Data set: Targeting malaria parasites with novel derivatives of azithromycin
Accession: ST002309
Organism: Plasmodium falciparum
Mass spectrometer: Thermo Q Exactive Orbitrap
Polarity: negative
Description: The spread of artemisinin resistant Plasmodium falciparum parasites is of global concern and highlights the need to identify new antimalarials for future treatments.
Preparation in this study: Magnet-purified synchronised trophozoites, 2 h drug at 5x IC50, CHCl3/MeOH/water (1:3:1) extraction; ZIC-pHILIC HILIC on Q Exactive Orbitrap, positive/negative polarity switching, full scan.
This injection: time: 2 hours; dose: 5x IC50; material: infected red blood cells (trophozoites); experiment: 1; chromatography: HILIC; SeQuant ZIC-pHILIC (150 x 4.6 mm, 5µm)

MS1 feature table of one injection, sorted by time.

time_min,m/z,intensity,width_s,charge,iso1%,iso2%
11.37,666.281,1.2e5,5,-,-,-
11.37,269.076,7.0e4,13,-,-,-
11.37,206.970,6.7e4,46,-,-,-
11.37,91.639,6.7e4,30,-,-,-
11.37,265.057,5.9e4,10,-,-,-
11.38,124.972,1.6e5,71,-,-,-
11.38,621.815,1.4e5,33,-,-,-
11.38,641.824,7.0e4,11,-,-,-
11.38,548.825,3.6e4,14,-,-,-
11.38,166.047,3.4e4,11,-,-,-
11.40,771.743,2.9e5,114,-,-,-
11.40,800.773,1.1e5,4,-,-,-
11.40,705.798,9.8e4,12,-,-,-
11.40,906.734,7.4e4,5,-,-,-
11.40,313.040,6.8e4,18,-,-,-
11.40,247.068,6.7e4,12,-,-,-
11.40,267.096,6.1e4,5,-,-,-
11.40,630.834,5.6e4,11,-,-,-
11.40,754.750,5.0e4,10,-,-,-
11.41,873.381,1.2e5,10,-,-,-
11.41,303.909,1.1e5,11,-,-,-
11.41,613.298,9.0e4,10,-,-,-
11.41,557.842,8.4e4,21,-,-,-
11.41,122.952,8.0e4,13,-,-,-
11.41,256.927,8.0e4,11,-,-,-
11.41,845.229,7.6e4,5,-,-,-
11.41,150.963,7.2e4,15,-,-,-
11.41,1142.616,6.7e4,10,-,-,-
11.41,222.915,5.9e4,4,-,-,-
11.41,206.917,4.6e4,11,-,-,-
11.43,928.719,6.5e4,12,-,-,-
11.43,633.298,5.8e4,8,-,-,-
11.43,864.726,5.2e4,10,-,-,-
11.45,334.881,9.7e4,12,-,-,-
11.45,769.770,8.9e4,12,-,-,-
11.45,820.782,6.5e4,8,-,-,-
11.45,754.419,5.6e4,11,-,-,-
11.45,419.004,5.5e4,19,-,-,-
11.46,732.094,1.5e5,13,-,-,-
11.46,228.901,5.6e4,6,-,-,-
11.46,294.870,5.1e4,6,-,-,-
11.46,702.791,5.1e4,11,-,-,-
11.46,710.119,5.0e4,11,-,-,-
11.48,866.717,9.1e4,31,-,-,-
11.48,294.180,7.1e4,11,-,-,-
11.48,216.107,6.6e4,15,-,-,-
11.49,1098.654,1.3e5,119,-,-,-
11.49,165.570,1.2e5,11,-,-,-
11.49,251.065,9.8e4,15,-,-,-
11.49,966.009,9.5e4,7,-,-,-
11.49,535.193,7.6e4,9,-,-,-
11.49,730.783,7.5e4,10,-,-,-
11.49,686.780,5.1e4,22,-,-,-
11.51,354.129,1.3e5,10,-,-,-
11.51,167.058,7.9e4,11,-,-,-
11.51,599.833,7.5e4,13,-,-,-
11.51,143.108,6.9e4,5,-,-,-
11.51,898.209,6.0e4,12,-,-,-
11.51,417.976,5.5e4,17,-,-,-
11.51,259.131,4.7e4,9,-,-,-
11.52,188.972,1.3e5,8,-,-,-
11.52,188.911,1.2e5,22,-,-,-
11.52,122.953,1.0e5,10,-,-,-
11.52,100.975,1.0e5,9,-,-,-
11.52,122.984,9.7e4,16,-,-,-
11.52,376.111,5.4e4,17,-,-,-
11.52,206.918,5.3e4,6,-,-,-
11.52,655.290,4.8e4,11,-,-,-
11.54,100.993,5.5e4,9,-,-,-
11.56,513.211,2.0e5,17,1,37,-
11.56,825.729,1.5e5,139,-,-,-
11.56,1071.973,5.9e4,7,-,-,-
11.57,453.850,2.0e5,134,-,-,-
11.57,864.735,8.8e4,15,-,-,-
11.57,972.682,6.9e4,21,-,-,-
11.57,939.706,5.4e4,9,-,-,-
11.59,431.868,2.1e5,32,-,-,-
11.59,983.671,1.5e5,12,-,-,-
11.59,760.752,1.1e5,10,-,-,-
11.59,860.047,8.9e4,13,-,-,-
11.59,948.726,6.5e4,8,-,-,-
11.59,580.315,6.5e4,5,-,-,-
11.59,190.955,5.5e4,7,-,-,-
11.60,495.842,1.0e5,6,-,-,-
11.60,666.781,7.0e4,18,-,-,-
11.62,761.479,9.1e4,9,-,-,-
11.62,683.816,7.5e4,15,-,-,-
11.62,774.749,4.4e4,11,-,-,-
11.62,140.967,4.2e4,8,-,-,-
11.64,368.885,1.0e5,35,-,-,-
11.64,122.950,8.7e4,6,-,-,-
11.64,100.972,8.2e4,6,-,-,-
11.64,738.111,7.4e4,7,-,-,-
11.64,100.979,6.8e4,11,-,-,-
11.64,91.639,6.2e4,11,-,-,-
11.64,515.288,3.6e4,10,-,-,-
11.65,791.742,2.7e5,112,-,-,-
11.65,654.788,2.1e5,122,-,-,-
11.65,686.278,8.7e4,8,-,-,-
11.65,284.268,7.8e4,15,-,-,-
11.67,886.725,9.2e4,13,-,-,-
11.67,716.789,9.2e4,10,-,-,-
11.67,719.765,8.5e4,9,-,-,-
11.67,504.860,6.6e4,12,-,-,-
11.68,811.761,8.6e4,23,-,-,-
11.68,699.479,6.6e4,15,-,-,-
11.68,91.639,5.8e4,5,-,-,-
11.68,727.779,5.5e4,25,-,-,-
11.68,474.314,5.4e4,47,-,-,-
11.70,747.788,8.5e4,14,-,-,-
11.70,739.262,7.9e4,6,2,97,-
11.70,259.130,7.6e4,11,-,-,-
11.70,732.429,6.2e4,6,-,-,-
11.70,919.697,6.0e4,11,-,-,-
11.70,227.202,4.9e4,31,-,-,-
11.70,184.985,4.6e4,24,-,-,-
11.72,648.117,6.9e4,10,-,-,-
11.72,1056.651,4.9e4,12,-,-,-
11.72,875.735,4.4e4,11,-,-,-
11.73,228.894,7.5e4,9,-,-,-
11.73,928.717,7.2e4,10,-,-,-
11.73,710.116,5.3e4,12,-,-,-
11.73,534.198,5.2e4,5,-,-,-
11.73,466.193,4.3e4,4,-,-,-
11.75,100.993,5.8e4,10,-,-,-
11.75,817.398,5.6e4,23,-,-,-
11.75,939.703,5.3e4,12,-,-,-
11.76,444.211,1.2e5,14,-,-,-
11.76,188.973,8.2e4,5,-,-,-
11.76,842.763,5.0e4,9,-,-,-
11.76,904.762,5.0e4,10,-,-,-
11.78,100.979,6.0e4,28,-,-,-
11.78,820.780,3.7e4,10,-,-,-
11.79,853.753,6.1e4,7,-,-,-
11.79,236.105,5.1e4,8,-,-,-
11.81,515.851,1.0e5,68,-,-,-
11.81,730.783,8.2e4,10,-,-,-
11.81,702.791,6.1e4,12,-,-,-
11.81,672.825,4.5e4,33,-,-,-
11.81,1049.986,4.4e4,5,-,-,-
11.83,526.835,1.9e5,19,-,-,-
11.83,683.821,8.2e4,4,-,-,-
11.83,878.209,5.5e4,17,-,-,-
11.83,253.217,5.5e4,6,-,-,-
11.83,683.770,4.7e4,7,-,-,-
11.83,379.890,4.7e4,19,-,-,-
11.84,188.969,1.2e5,11,-,-,-
11.84,100.997,1.1e5,12,-,-,-
11.84,724.773,6.9e4,12,-,-,-
11.84,228.908,6.2e4,15,-,-,-
11.84,91.639,5.9e4,8,-,-,-
11.84,144.998,5.6e4,12,-,-,-
11.84,184.997,5.5e4,9,-,-,-
11.84,917.724,5.0e4,13,-,-,-
11.84,166.983,4.5e4,7,-,-,-
11.86,188.910,1.0e5,19,-,-,-
11.86,686.280,7.8e4,21,-,-,-
11.86,723.457,5.3e4,15,-,-,-
11.86,286.189,4.2e4,21,-,-,-
11.88,746.754,5.7e4,17,-,-,-
11.88,222.915,5.3e4,9,-,-,-
11.89,789.404,1.4e5,26,-,-,-
11.89,128.072,1.1e5,12,-,-,-
11.89,122.952,1.0e5,9,-,-,-
11.89,100.975,1.0e5,10,-,-,-
11.89,184.937,5.7e4,8,-,-,-
11.89,855.365,4.2e4,10,-,-,-
11.89,140.958,4.2e4,12,-,-,-
11.91,892.408,1.3e5,11,1,41,-
11.91,170.997,8.0e4,11,-,-,-
11.91,228.970,5.9e4,12,-,-,-
11.91,206.913,5.6e4,9,-,-,-
11.91,754.418,5.2e4,24,-,-,-
11.91,144.955,5.2e4,15,-,-,-
11.91,496.217,4.4e4,5,-,-,-
11.92,175.072,2.4e5,29,-,-,-
11.92,296.798,1.0e5,10,3,55,-
11.92,295.406,7.9e4,53,-,-,-
11.92,679.503,6.9e4,9,-,-,-
11.92,842.761,4.4e4,10,-,-,-
11.92,171.066,3.7e4,10,-,-,-
11.94,258.182,1.4e5,30,-,-,-
11.94,950.689,1.3e5,30,-,-,-
11.94,758.776,1.1e5,6,-,-,-
11.94,560.316,8.2e4,11,-,-,-
11.94,931.191,7.0e4,8,-,-,-
11.94,228.894,6.7e4,6,-,-,-
11.94,504.860,6.6e4,5,-,-,-
11.94,633.297,6.2e4,7,-,-,-
11.94,1001.333,5.8e4,8,-,-,-
11.96,445.700,1.1e5,14,2,59,-
11.96,102.990,1.0e5,28,-,-,-
11.96,169.098,7.4e4,24,-,-,-
11.96,864.733,7.1e4,9,-,-,-
11.96,882.780,4.7e4,18,-,-,-
11.96,157.051,4.1e4,12,-,-,-
11.96,158.989,3.8e4,53,-,-,-
11.97,686.781,5.0e4,9,-,-,-
11.99,150.042,1.9e5,15,-,-,-
11.99,420.877,6.2e4,9,-,-,-
11.99,1120.632,4.8e4,11,-,-,-
11.99,719.430,4.1e4,10,-,-,-
12.00,288.157,5.8e4,8,-,-,-
12.00,212.017,4.7e4,5,-,-,-
12.02,772.244,7.3e4,6,-,-,-
12.02,944.021,5.7e4,7,-,-,-
12.02,122.977,4.5e4,9,-,-,-
12.02,122.985,4.3e4,6,-,-,-
12.02,739.431,4.0e4,12,-,-,-
12.04,979.343,6.2e4,17,-,-,-
12.04,115.077,5.3e4,7,-,-,-
12.05,767.414,1.3e5,6,-,-,-
12.05,663.807,9.4e4,47,-,-,-
12.05,1142.616,7.1e4,26,-,-,-
12.05,718.306,6.5e4,6,-,-,-
12.05,599.834,5.9e4,5,-,-,-
12.05,172.024,5.8e4,12,-,-,-
12.05,91.639,5.7e4,27,-,-,-
12.05,648.119,5.2e4,9,-,-,-
12.05,972.682,4.2e4,7,-,-,-
12.05,961.689,4.1e4,16,-,-,-
12.05,190.955,3.9e4,16,-,-,-
12.07,247.081,7.0e4,14,-,-,-
12.07,898.206,5.1e4,22,-,-,-
12.07,155.021,4.4e4,10,-,-,-
12.07,719.096,4.2e4,17,-,-,-
12.10,246.109,9.3e4,17,-,-,-
12.10,168.050,7.6e4,105,-,-,-
12.10,115.004,5.8e4,10,-,-,-
12.10,893.770,3.6e4,14,-,-,-
12.12,727.780,6.9e4,14,-,-,-
12.12,845.728,5.3e4,6,-,-,-
12.12,200.054,5.2e4,10,-,-,-
12.12,1037.656,4.6e4,23,-,-,-
12.12,255.048,4.6e4,16,-,-,-
12.13,970.686,9.8e4,91,-,-,-
12.13,813.735,8.2e4,14,-,-,-
12.13,661.452,6.7e4,11,-,-,-
12.13,778.789,4.9e4,12,-,-,-
12.13,875.736,4.7e4,15,-,-,-
12.15,156.064,5.5e4,11,-,-,-
12.15,474.314,5.4e4,16,-,-,-
12.15,560.817,4.3e4,7,-,-,-
12.15,906.734,4.2e4,14,-,-,-
12.15,948.723,3.6e4,5,-,-,-
12.15,702.794,3.5e4,12,-,-,-
12.16,547.829,4.1e4,13,-,-,-
12.18,233.066,8.7e4,19,-,-,-
12.18,822.753,6.6e4,20,-,-,-
12.18,1071.977,3.7e4,5,-,-,-
12.18,163.964,3.5e4,7,-,-,-
12.20,694.808,1.0e5,5,-,-,-
12.20,939.702,4.8e4,14,-,-,-
12.20,267.097,4.0e4,10,-,-,-
12.20,931.192,3.7e4,21,-,-,-
12.20,767.744,3.7e4,11,-,-,-
12.21,325.904,6.3e4,10,-,-,-
12.21,864.725,5.9e4,13,-,-,-
12.21,372.225,5.5e4,15,-,-,-
12.23,725.807,4.7e4,6,-,-,-
12.23,548.826,3.8e4,7,-,-,-
12.24,245.114,1.8e5,20,-,-,-
12.24,526.837,1.6e5,6,-,-,-
12.24,758.762,6.1e4,6,-,-,-
12.26,738.112,5.0e4,8,-,-,-
12.26,1056.651,4.4e4,29,-,-,-
12.26,122.952,3.8e4,11,-,-,-
12.28,1089.635,5.8e4,9,-,-,-
12.28,359.157,4.8e4,16,-,-,-
12.29,205.083,2.9e5,21,1,6,-
12.29,251.115,1.8e5,16,1,10,-
12.29,719.262,9.7e4,16,-,-,-
12.29,282.085,6.4e4,14,-,-,-
12.29,772.745,5.1e4,9,-,-,-
12.31,898.210,4.3e4,17,-,-,-
12.31,140.984,3.7e4,11,-,-,-
12.32,154.049,4.6e4,7,-,-,-
12.32,809.787,4.2e4,11,-,-,-
12.32,1015.675,3.8e4,14,-,-,-
12.34,114.056,2.0e5,15,-,-,-
12.34,944.022,6.3e4,10,-,-,-
12.34,792.743,3.7e4,23,-,-,-
12.36,633.298,4.2e4,14,-,-,-
12.36,984.173,3.5e4,14,-,-,-
12.37,526.834,1.7e5,75,-,-,-
12.37,652.814,8.8e4,27,-,-,-
12.37,800.772,6.2e4,25,-,-,-
12.37,825.227,5.1e4,26,-,-,-
12.37,198.039,4.6e4,12,-,-,-
12.37,972.682,4.5e4,9,-,-,-
12.37,688.135,3.4e4,16,-,-,-
12.39,864.734,6.2e4,12,-,-,-
12.39,683.771,4.5e4,17,-,-,-
12.39,666.781,4.4e4,21,-,-,-
12.39,495.293,3.6e4,16,-,-,-
12.41,895.369,5.2e4,7,-,-,-
12.41,948.725,3.4e4,16,-,-,-
12.42,904.762,5.2e4,12,-,-,-
12.42,842.763,4.4e4,11,-,-,-
12.42,330.061,3.7e4,4,-,-,-
12.44,145.062,1.6e5,15,-,-,-
12.44,420.878,7.0e4,16,-,-,-
12.44,727.780,5.5e4,7,-,-,-
12.44,882.782,4.4e4,18,-,-,-
12.44,159.066,3.7e4,31,-,-,-
12.44,808.756,3.7e4,6,-,-,-
12.44,898.708,3.6e4,10,-,-,-
12.44,852.720,3.6e4,11,-,-,-
12.45,504.210,4.5e4,12,-,-,-
12.47,134.866,4.1e4,4,-,-,-
12.47,103.999,3.5e4,9,-,-,-
12.49,845.726,3.8e4,6,-,-,-
12.49,937.736,3.7e4,14,-,-,-
12.52,94.981,1.7e5,87,-,-,-
12.52,216.099,7.1e4,17,-,-,-
12.52,154.037,4.4e4,14,-,-,-
12.52,451.305,3.7e4,12,-,-,-
12.52,221.155,3.5e4,10,-,-,-
12.53,241.094,9.7e4,19,-,-,-
12.53,303.909,7.7e4,34,-,-,-
12.53,758.783,5.8e4,7,-,-,-
12.53,820.780,4.5e4,7,-,-,-
12.53,672.826,4.2e4,17,-,-,-
12.53,100.997,4.0e4,17,-,-,-
12.55,580.314,7.8e4,17,2,51,-
12.55,96.970,5.5e4,28,-,-,-
12.55,442.195,3.4e4,9,-,-,-
12.57,652.813,7.2e4,8,-,-,-
12.57,767.745,4.0e4,14,-,-,-
12.58,1116.638,5.3e4,32,-,-,-
12.58,714.816,3.8e4,8,-,-,-
12.58,789.783,3.7e4,27,-,-,-
12.60,599.833,5.6e4,52,-,-,-
12.60,655.290,3.9e4,10,-,-,-
12.62,769.771,5.3e4,46,-,-,-
12.62,194.080,4.2e4,14,-,-,-
12.63,224.166,9.5e4,109,-,-,-
12.63,325.904,4.9e4,22,-,-,-
12.63,633.798,4.0e4,4,-,-,-
12.63,893.773,3.5e4,11,-,-,-
12.65,389.168,1.5e5,15,1,21,-
12.65,747.789,7.9e4,22,-,-,-
12.65,641.825,6.3e4,16,-,-,-
12.65,91.639,5.5e4,58,-,-,-
12.65,390.378,4.8e4,6,-,-,-
12.65,992.689,3.7e4,14,-,-,-
12.66,886.726,8.9e4,16,-,-,-
12.66,716.789,7.5e4,13,-,-,-
12.66,826.731,6.7e4,19,-,-,-
12.66,287.052,5.9e4,11,-,-,-
12.66,524.869,4.0e4,9,-,-,-
12.66,778.790,3.6e4,16,-,-,-
12.70,294.180,7.7e4,95,-,-,-
12.70,630.834,5.8e4,9,-,-,-
12.71,171.078,5.7e4,13,-,-,-
12.73,548.825,4.9e4,6,-,-,-
12.73,487.252,4.6e4,12,-,-,-
12.73,351.823,3.9e4,6,-,-,-
12.73,186.972,3.6e4,6,-,-,-
12.74,566.370,6.3e4,15,-,-,-
12.74,798.797,4.0e4,8,-,-,-
12.76,460.405,1.3e5,14,-,-,-
12.76,253.087,8.1e4,15,-,-,-
12.76,242.115,7.2e4,13,-,-,-
12.76,302.136,5.8e4,10,-,-,-
12.76,508.837,4.8e4,26,-,-,-
12.76,932.693,4.1e4,10,-,-,-
12.76,943.798,3.9e4,11,-,-,-
12.76,572.079,3.6e4,4,-,-,-
12.78,202.049,2.3e5,16,1,11,-
12.78,354.441,1.1e5,15,-,-,-
12.78,308.013,9.8e4,16,-,-,-
12.78,96.988,9.7e4,15,-,-,-
12.78,242.041,9.0e4,16,-,-,-
12.78,586.368,6.5e4,8,-,-,-
12.78,100.983,6.2e4,20,-,-,-
12.78,239.140,5.6e4,5,-,-,-
12.78,321.455,4.6e4,6,-,-,-
12.78,972.681,4.1e4,9,-,-,-
12.78,193.051,3.7e4,11,-,-,-
12.78,625.907,3.6e4,16,-,-,-
12.79,619.351,6.1e4,11,-,-,-
12.79,559.934,3.8e4,10,-,-,-
12.81,427.419,1.1e5,16,2,29,-
12.81,175.072,9.9e4,17,-,-,-
12.81,494.190,7.2e4,16,1,29,-
12.81,533.384,6.5e4,14,-,-,-
12.81,453.970,6.1e4,17,-,-,-
12.81,348.005,6.1e4,17,-,-,-
12.81,480.402,5.4e4,11,-,-,-
12.81,639.350,4.8e4,13,-,-,-
12.81,375.869,4.0e4,5,-,-,-
12.83,374.437,1.3e5,14,-,-,-
12.83,472.089,6.3e4,12,-,-,-
12.83,513.390,4.4e4,16,-,-,-
12.83,672.334,4.3e4,15,-,-,-
12.83,745.313,3.5e4,5,-,-,-
12.86,407.423,1.1e5,18,-,-,-
12.87,519.941,7.4e4,23,-,-,-
12.87,413.977,7.0e4,18,-,-,-
